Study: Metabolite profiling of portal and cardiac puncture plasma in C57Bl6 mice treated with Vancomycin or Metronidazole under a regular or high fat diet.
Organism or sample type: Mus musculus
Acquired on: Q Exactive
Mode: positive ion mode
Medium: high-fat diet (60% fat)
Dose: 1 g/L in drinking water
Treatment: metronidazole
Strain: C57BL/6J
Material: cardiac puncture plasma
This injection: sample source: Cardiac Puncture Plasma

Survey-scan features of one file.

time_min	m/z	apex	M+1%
3.12	428.325	2.2e5	-
3.12	154.060	2.1e5	-
3.12	242.137	2.2e5	-
3.13	111.055	6.8e5	7
3.14	212.163	8.9e5	-
3.14	128.045	5.3e5	-
3.14	171.050	2.8e5	-
3.14	251.101	7.0e5	-
3.14	208.096	4.2e5	-
3.15	76.272	4.2e5	-
3.16	86.096	3.2e5	-
3.16	76.271	2.6e5	-
3.17	131.117	6.3e5	-
3.17	348.124	2.7e5	16
3.17	270.187	2.0e5	-
3.18	100.075	5.2e5	-
3.19	331.268	1.9e5	-
3.19	224.090	1.6e6	11
3.19	269.184	1.3e6	-
3.19	194.047	5.4e5	-
3.20	286.210	2.3e6	15
3.20	76.272	4.5e5	-
3.20	156.039	3.5e5	-
3.20	244.153	2.1e5	-
3.20	160.096	6.8e5	-
3.20	178.085	2.8e5	-
3.20	182.080	2.6e5	-
3.21	136.075	1.7e5	-
3.22	223.153	5.0e5	-
3.22	689.472	2.0e5	-
3.23	76.272	4.5e5	-
3.23	291.168	1.2e6	17
3.23	668.453	3.0e5	-
3.23	708.445	2.1e5	44
3.24	124.086	3.0e5	-
3.26	74.350	2.2e5	-
3.26	685.168	1.3e6	39
3.26	74.350	3.4e5	-
3.27	688.169	1.9e5	-
3.29	731.521	2.5e5	51
